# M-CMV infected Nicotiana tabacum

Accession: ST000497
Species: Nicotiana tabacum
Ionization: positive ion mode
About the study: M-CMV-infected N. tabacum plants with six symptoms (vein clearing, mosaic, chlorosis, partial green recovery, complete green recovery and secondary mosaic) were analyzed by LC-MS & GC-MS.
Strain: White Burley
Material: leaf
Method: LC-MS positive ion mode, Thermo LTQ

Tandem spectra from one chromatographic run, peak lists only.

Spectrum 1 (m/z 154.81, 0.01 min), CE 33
- DOMINANT, >20%: 135.92 136.85
- INTERMEDIATE, 5-20%: 108.97 110.02 122.99 138.02 154.96
- MINOR, <5%: 107.75 125.95 127.06

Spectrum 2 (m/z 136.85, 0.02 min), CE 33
- DOMINANT, >20%: 118.78

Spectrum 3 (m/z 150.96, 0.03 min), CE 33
- DOMINANT, >20%: 122.99 131.91 132.93 150.96
- INTERMEDIATE, 5-20%: 122.02

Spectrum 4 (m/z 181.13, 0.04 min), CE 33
- DOMINANT, >20%: 133.00 134.02 135.07 162.95
- INTERMEDIATE, 5-20%: 132.08 161.90
- MINOR, <5%: 163.97

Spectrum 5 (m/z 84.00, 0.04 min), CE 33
- DOMINANT, >20%: 83.84

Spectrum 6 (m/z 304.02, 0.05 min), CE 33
- DOMINANT, >20%: 199.05 286.29 286.99

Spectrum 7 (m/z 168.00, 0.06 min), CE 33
- DOMINANT, >20%: 120.95 121.95 140.08 149.05 149.91 151.07
- INTERMEDIATE, 5-20%: 83.97 123.04 135.02 139.06

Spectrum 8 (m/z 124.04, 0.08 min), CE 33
- DOMINANT, >20%: 106.88 123.86
- INTERMEDIATE, 5-20%: 67.93
- MINOR, <5%: 105.95

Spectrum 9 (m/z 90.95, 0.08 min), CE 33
- DOMINANT, >20%: 90.85
- INTERMEDIATE, 5-20%: 72.94
- MINOR, <5%: 72.05

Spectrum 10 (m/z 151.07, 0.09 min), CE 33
- DOMINANT, >20%: 123.07 131.79 132.95 151.02
- INTERMEDIATE, 5-20%: 122.06 123.99
- MINOR, <5%: 88.89 107.02 134.00

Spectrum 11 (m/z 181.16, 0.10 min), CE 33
- DOMINANT, >20%: 133.04 134.03 134.96 163.06
- INTERMEDIATE, 5-20%: 161.86 163.94
- MINOR, <5%: 131.92

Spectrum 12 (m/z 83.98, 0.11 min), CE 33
- DOMINANT, >20%: 83.89
- MINOR, <5%: 83.01

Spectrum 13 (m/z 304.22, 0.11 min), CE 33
- DOMINANT, >20%: 286.94
- INTERMEDIATE, 5-20%: 199.10 285.80

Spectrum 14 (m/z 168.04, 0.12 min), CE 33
- DOMINANT, >20%: 149.89 151.01
- INTERMEDIATE, 5-20%: 120.88 122.02 134.86 138.98 139.88 148.93

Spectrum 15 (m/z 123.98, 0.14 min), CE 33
- DOMINANT, >20%: 106.98 123.82
- INTERMEDIATE, 5-20%: 67.95

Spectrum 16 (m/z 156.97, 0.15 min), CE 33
- DOMINANT, >20%: 137.92 139.03
- INTERMEDIATE, 5-20%: 83.91 97.09 111.12 114.10 124.84 129.07 140.00 156.99

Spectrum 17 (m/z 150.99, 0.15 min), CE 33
- DOMINANT, >20%: 123.00 131.94 132.94 150.98
- INTERMEDIATE, 5-20%: 121.96 124.13 131.18

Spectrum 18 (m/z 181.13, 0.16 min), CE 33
- DOMINANT, >20%: 133.05 134.00 135.02 162.99
- INTERMEDIATE, 5-20%: 132.11 161.94 164.13

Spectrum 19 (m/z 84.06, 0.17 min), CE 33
- DOMINANT, >20%: 83.90

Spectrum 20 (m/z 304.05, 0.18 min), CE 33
- DOMINANT, >20%: 199.12 286.39 287.03
- MINOR, <5%: 285.30

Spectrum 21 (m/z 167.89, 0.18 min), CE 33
- DOMINANT, >20%: 120.96 148.97 149.91 151.11
- INTERMEDIATE, 5-20%: 121.86 134.83 139.03 139.97 167.92
- MINOR, <5%: 83.91

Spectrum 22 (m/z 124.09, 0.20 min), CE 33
- DOMINANT, >20%: 106.84 123.97
- INTERMEDIATE, 5-20%: 67.85
- MINOR, <5%: 105.83

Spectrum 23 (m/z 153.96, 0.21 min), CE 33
- DOMINANT, >20%: 134.92 135.88
- INTERMEDIATE, 5-20%: 125.08
- MINOR, <5%: 153.82

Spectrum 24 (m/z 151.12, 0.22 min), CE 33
- DOMINANT, >20%: 123.05 124.05 131.81 132.81 150.97
- INTERMEDIATE, 5-20%: 122.10
- MINOR, <5%: 88.94 106.86 134.01 149.31

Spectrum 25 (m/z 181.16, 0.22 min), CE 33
- DOMINANT, >20%: 133.10 134.08 135.04 162.95
- INTERMEDIATE, 5-20%: 162.02 164.10
- MINOR, <5%: 132.21

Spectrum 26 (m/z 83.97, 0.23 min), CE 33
- DOMINANT, >20%: 83.80

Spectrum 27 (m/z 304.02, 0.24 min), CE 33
- DOMINANT, >20%: 199.14 286.41 287.02

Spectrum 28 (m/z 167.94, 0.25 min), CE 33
- DOMINANT, >20%: 121.01 149.15 149.90 150.91
- INTERMEDIATE, 5-20%: 83.94 121.94 123.04 134.92 139.12 140.14

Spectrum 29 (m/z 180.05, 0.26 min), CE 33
- DOMINANT, >20%: 132.96 133.94 135.09 162.06 163.06
- INTERMEDIATE, 5-20%: 123.00 132.04 151.13 160.97 180.03

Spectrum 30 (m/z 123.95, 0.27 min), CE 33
- DOMINANT, >20%: 106.91 123.95
- INTERMEDIATE, 5-20%: 67.90 105.96

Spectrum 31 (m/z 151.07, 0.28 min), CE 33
- DOMINANT, >20%: 123.09 131.72 132.90 151.05
- INTERMEDIATE, 5-20%: 88.81 122.10 124.11
- MINOR, <5%: 133.94

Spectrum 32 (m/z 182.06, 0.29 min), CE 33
- DOMINANT, >20%: 132.94 134.00 134.95 163.89
- INTERMEDIATE, 5-20%: 136.01 163.14
- MINOR, <5%: 164.99

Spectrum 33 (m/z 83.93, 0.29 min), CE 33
- DOMINANT, >20%: 83.84

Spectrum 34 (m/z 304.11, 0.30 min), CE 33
- DOMINANT, >20%: 286.82
- INTERMEDIATE, 5-20%: 199.17

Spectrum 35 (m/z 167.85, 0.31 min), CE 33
- DOMINANT, >20%: 121.01 148.90 149.89 150.91
- INTERMEDIATE, 5-20%: 83.90 122.07 134.97 138.79 140.08
- MINOR, <5%: 123.08

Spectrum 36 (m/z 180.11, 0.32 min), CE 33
- DOMINANT, >20%: 132.99 133.91 134.98 162.01 163.03
- INTERMEDIATE, 5-20%: 131.92 150.99 161.02
- MINOR, <5%: 123.02 146.99

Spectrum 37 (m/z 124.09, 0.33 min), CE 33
- DOMINANT, >20%: 106.91 123.90
- INTERMEDIATE, 5-20%: 67.87 106.04

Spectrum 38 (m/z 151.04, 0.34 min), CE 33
- DOMINANT, >20%: 122.97 131.76 132.85 151.03
- INTERMEDIATE, 5-20%: 121.93 124.07 133.92
- MINOR, <5%: 88.87

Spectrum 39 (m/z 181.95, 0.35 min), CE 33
- DOMINANT, >20%: 132.96 134.01 134.99 163.87
- INTERMEDIATE, 5-20%: 135.92 163.06
- MINOR, <5%: 164.90

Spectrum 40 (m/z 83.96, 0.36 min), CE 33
- DOMINANT, >20%: 83.81
- MINOR, <5%: 82.78

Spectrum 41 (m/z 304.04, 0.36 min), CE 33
- DOMINANT, >20%: 286.84
- INTERMEDIATE, 5-20%: 199.06

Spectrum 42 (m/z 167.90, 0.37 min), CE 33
- DOMINANT, >20%: 120.90 149.17 149.89 151.09
- INTERMEDIATE, 5-20%: 83.82 121.94 123.02 134.83 139.04 139.97

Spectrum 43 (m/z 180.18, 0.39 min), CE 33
- DOMINANT, >20%: 132.95 134.01 134.95 163.09
- INTERMEDIATE, 5-20%: 131.91 160.98 161.99
- MINOR, <5%: 151.03

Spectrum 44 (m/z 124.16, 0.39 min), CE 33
- DOMINANT, >20%: 106.86 123.88
- INTERMEDIATE, 5-20%: 67.79 106.25

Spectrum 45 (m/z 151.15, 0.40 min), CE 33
- DOMINANT, >20%: 123.06 131.88 132.90 150.91
- INTERMEDIATE, 5-20%: 88.97 121.99 124.10
- MINOR, <5%: 106.93

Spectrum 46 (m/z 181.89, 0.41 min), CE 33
- DOMINANT, >20%: 132.91 134.00 135.06
- INTERMEDIATE, 5-20%: 135.96 163.27 164.05

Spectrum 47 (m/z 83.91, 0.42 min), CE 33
- DOMINANT, >20%: 83.77
- MINOR, <5%: 82.79

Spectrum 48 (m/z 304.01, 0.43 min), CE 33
- DOMINANT, >20%: 199.14 286.33 286.94

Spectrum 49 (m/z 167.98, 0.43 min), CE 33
- DOMINANT, >20%: 120.99 149.11 149.86 150.99
- INTERMEDIATE, 5-20%: 83.87 122.00 123.08 139.16 139.93
- MINOR, <5%: 84.99

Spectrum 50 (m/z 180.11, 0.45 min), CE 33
- DOMINANT, >20%: 132.92 133.96 134.99 162.13 163.12
- INTERMEDIATE, 5-20%: 132.01 151.07 161.00 180.10
- MINOR, <5%: 122.94

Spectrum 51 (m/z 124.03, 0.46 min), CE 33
- DOMINANT, >20%: 107.06 123.95
- INTERMEDIATE, 5-20%: 67.89 106.43

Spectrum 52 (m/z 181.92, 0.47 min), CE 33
- DOMINANT, >20%: 132.94 133.94 135.04
- INTERMEDIATE, 5-20%: 136.06 163.08 163.90
- MINOR, <5%: 164.96

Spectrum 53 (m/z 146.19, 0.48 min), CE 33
- DOMINANT, >20%: 71.87 74.98 129.07
- INTERMEDIATE, 5-20%: 112.06 126.94 146.11

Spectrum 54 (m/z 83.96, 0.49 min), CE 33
- DOMINANT, >20%: 83.89

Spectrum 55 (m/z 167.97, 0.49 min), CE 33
- DOMINANT, >20%: 120.97 148.88 149.88 151.02
- INTERMEDIATE, 5-20%: 83.88 122.05 138.91 140.01
- MINOR, <5%: 123.09 134.76

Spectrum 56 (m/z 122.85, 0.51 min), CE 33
- DOMINANT, >20%: 104.88
- INTERMEDIATE, 5-20%: 122.95

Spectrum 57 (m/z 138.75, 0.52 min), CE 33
- DOMINANT, >20%: 120.84 129.59 139.07
- INTERMEDIATE, 5-20%: 92.83 94.96 119.79
- MINOR, <5%: 68.79 110.95

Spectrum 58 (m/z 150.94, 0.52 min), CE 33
- DOMINANT, >20%: 132.83
- INTERMEDIATE, 5-20%: 150.93

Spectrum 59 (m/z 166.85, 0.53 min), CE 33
- DOMINANT, >20%: 148.81
- INTERMEDIATE, 5-20%: 120.92 134.98 166.77
- MINOR, <5%: 138.97

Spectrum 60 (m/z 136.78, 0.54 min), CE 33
- DOMINANT, >20%: 92.86 117.85 118.85 137.05
- INTERMEDIATE, 5-20%: 89.95 90.90 103.86 107.65 108.96 117.03

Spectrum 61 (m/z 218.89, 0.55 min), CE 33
- DOMINANT, >20%: 200.82 218.75

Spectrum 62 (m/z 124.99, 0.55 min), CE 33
- DOMINANT, >20%: 106.95 125.01
- INTERMEDIATE, 5-20%: 105.99 109.05

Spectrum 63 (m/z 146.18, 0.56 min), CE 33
- DOMINANT, >20%: 71.89 74.87 129.10
- INTERMEDIATE, 5-20%: 111.98 114.87
- MINOR, <5%: 146.12

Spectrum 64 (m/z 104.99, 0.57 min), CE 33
- DOMINANT, >20%: 86.73 104.90

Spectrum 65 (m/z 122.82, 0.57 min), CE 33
- DOMINANT, >20%: 104.81
- INTERMEDIATE, 5-20%: 122.93

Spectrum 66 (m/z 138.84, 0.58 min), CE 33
- DOMINANT, >20%: 120.95
- INTERMEDIATE, 5-20%: 92.80 119.84 129.62 138.98
- MINOR, <5%: 95.01

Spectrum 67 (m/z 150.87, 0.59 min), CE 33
- DOMINANT, >20%: 132.84
- INTERMEDIATE, 5-20%: 151.02

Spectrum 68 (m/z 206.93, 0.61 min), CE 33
- DOMINANT, >20%: 122.82

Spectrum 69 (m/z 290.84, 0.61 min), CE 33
- DOMINANT, >20%: 206.84

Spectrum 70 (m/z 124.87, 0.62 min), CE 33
- DOMINANT, >20%: 124.85
- MINOR, <5%: 105.87 106.96

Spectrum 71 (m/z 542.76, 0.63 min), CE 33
- DOMINANT, >20%: 458.66
- INTERMEDIATE, 5-20%: 290.98
- MINOR, <5%: 374.92

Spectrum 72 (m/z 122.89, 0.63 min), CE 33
- DOMINANT, >20%: 122.69
- MINOR, <5%: 104.12 105.02

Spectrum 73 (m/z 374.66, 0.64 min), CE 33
- DOMINANT, >20%: 290.85

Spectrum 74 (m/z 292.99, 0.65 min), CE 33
- DOMINANT, >20%: 206.87 208.82
- INTERMEDIATE, 5-20%: 207.82

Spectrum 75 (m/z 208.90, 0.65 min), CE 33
- DOMINANT, >20%: 122.85 124.79 192.00 192.92
- INTERMEDIATE, 5-20%: 94.80 123.85 139.97 191.08

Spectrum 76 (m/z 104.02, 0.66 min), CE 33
- DOMINANT, >20%: 104.01

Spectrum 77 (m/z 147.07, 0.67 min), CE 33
- DOMINANT, >20%: 129.84

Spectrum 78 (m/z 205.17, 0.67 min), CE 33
- DOMINANT, >20%: 170.09 187.04
- INTERMEDIATE, 5-20%: 168.93 186.07
- MINOR, <5%: 187.92

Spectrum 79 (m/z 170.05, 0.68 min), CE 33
- DOMINANT, >20%: 73.87 77.75 140.96 150.98 152.01
- INTERMEDIATE, 5-20%: 88.99 102.05 122.92 134.00 153.15

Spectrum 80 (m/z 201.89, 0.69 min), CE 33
- DOMINANT, >20%: 156.18 159.09 168.87 169.97 183.08 183.97 185.03
- INTERMEDIATE, 5-20%: 145.01 155.29 173.05

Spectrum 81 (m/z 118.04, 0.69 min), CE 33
- DOMINANT, >20%: 117.89
- MINOR, <5%: 100.10

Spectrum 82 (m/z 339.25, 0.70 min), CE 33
- DOMINANT, >20%: 152.17 169.07 169.94
- INTERMEDIATE, 5-20%: 133.02 134.02 151.11 171.09 284.07 302.25 303.32

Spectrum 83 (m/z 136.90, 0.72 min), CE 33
- DOMINANT, >20%: 90.98 118.88
- INTERMEDIATE, 5-20%: 108.75 137.11

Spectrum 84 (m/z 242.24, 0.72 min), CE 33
- DOMINANT, >20%: 79.74

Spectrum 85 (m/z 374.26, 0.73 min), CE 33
- DOMINANT, >20%: 338.13 339.07
- INTERMEDIATE, 5-20%: 170.09 357.06

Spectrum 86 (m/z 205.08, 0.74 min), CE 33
- DOMINANT, >20%: 170.02 187.12
- INTERMEDIATE, 5-20%: 168.93 186.13 188.09

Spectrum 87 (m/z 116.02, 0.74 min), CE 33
- DOMINANT, >20%: 69.92 115.94

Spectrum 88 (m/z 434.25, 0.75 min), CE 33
- DOMINANT, >20%: 255.03 416.48 417.09

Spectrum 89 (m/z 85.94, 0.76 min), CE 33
- DOMINANT, >20%: 85.95

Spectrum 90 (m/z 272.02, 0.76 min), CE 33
- DOMINANT, >20%: 255.04

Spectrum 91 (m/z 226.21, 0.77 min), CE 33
- DOMINANT, >20%: 123.86
- INTERMEDIATE, 5-20%: 102.91 124.90

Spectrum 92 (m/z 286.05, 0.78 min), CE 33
- DOMINANT, >20%: 123.80
- MINOR, <5%: 251.08

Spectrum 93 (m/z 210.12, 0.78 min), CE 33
- DOMINANT, >20%: 193.07

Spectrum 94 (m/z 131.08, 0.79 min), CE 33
- DOMINANT, >20%: 114.03 130.92

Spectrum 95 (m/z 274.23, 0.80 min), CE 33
- DOMINANT, >20%: 198.99
- INTERMEDIATE, 5-20%: 200.09

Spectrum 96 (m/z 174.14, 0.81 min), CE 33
- DOMINANT, >20%: 127.98
- INTERMEDIATE, 5-20%: 83.89 111.96 128.96 174.05

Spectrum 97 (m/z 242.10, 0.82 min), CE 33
- DOMINANT, >20%: 223.44 224.11 224.90
- INTERMEDIATE, 5-20%: 79.97 189.00 206.25 207.04

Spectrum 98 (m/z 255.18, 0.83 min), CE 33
- DOMINANT, >20%: 122.98

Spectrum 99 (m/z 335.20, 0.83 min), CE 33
- DOMINANT, >20%: 122.87

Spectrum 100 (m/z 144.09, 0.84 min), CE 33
- DOMINANT, >20%: 83.89 144.05

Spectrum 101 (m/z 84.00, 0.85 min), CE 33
- DOMINANT, >20%: 83.86

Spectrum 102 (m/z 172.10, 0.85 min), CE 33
- DOMINANT, >20%: 83.88
- MINOR, <5%: 125.94

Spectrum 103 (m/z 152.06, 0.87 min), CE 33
- DOMINANT, >20%: 122.99 134.76
- INTERMEDIATE, 5-20%: 124.00 132.95

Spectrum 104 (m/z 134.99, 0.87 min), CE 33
- DOMINANT, >20%: 88.81 106.78
- INTERMEDIATE, 5-20%: 106.17 115.86 116.90 135.13

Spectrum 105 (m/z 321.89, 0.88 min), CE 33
- DOMINANT, >20%: 278.03

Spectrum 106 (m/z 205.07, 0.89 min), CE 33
- DOMINANT, >20%: 170.06 185.99 187.06
- INTERMEDIATE, 5-20%: 72.02 169.20 187.94
- MINOR, <5%: 148.94 184.11

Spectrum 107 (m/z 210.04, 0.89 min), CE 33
- DOMINANT, >20%: 192.98
- MINOR, <5%: 174.93

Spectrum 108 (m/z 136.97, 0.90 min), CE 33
- DOMINANT, >20%: 135.84
- INTERMEDIATE, 5-20%: 137.01

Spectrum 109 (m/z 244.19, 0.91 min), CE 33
- DOMINANT, >20%: 83.90 215.19
- INTERMEDIATE, 5-20%: 84.98 216.25 226.19 227.12
- MINOR, <5%: 225.14

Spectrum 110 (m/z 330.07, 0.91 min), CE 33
- DOMINANT, >20%: 259.08 294.94
- INTERMEDIATE, 5-20%: 277.17 313.00
- MINOR, <5%: 312.34

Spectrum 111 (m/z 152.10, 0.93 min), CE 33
- DOMINANT, >20%: 134.89 152.05
- INTERMEDIATE, 5-20%: 122.95
- MINOR, <5%: 109.95 124.07 132.98 134.18 135.93

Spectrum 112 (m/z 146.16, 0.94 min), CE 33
- DOMINANT, >20%: 86.94 103.97 127.98 129.00 146.05
- INTERMEDIATE, 5-20%: 59.89 86.00
- MINOR, <5%: 126.96

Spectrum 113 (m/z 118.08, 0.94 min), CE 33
- DOMINANT, >20%: 71.88 118.04

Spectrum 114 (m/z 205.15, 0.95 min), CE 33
- DOMINANT, >20%: 170.04 186.15 187.02
- INTERMEDIATE, 5-20%: 148.94 169.15 187.98

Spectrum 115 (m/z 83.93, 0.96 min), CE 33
- DOMINANT, >20%: 84.02
- INTERMEDIATE, 5-20%: 83.39

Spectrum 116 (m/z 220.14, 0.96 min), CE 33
- DOMINANT, >20%: 174.09
- INTERMEDIATE, 5-20%: 175.04

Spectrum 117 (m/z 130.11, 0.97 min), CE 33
- DOMINANT, >20%: 130.00
- INTERMEDIATE, 5-20%: 85.01 112.04
- MINOR, <5%: 84.02 110.89 113.02

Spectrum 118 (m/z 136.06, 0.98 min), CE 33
- DOMINANT, >20%: 88.96 136.01
- INTERMEDIATE, 5-20%: 106.88 117.79
- MINOR, <5%: 89.97 93.01 107.83 108.90 116.92 118.95
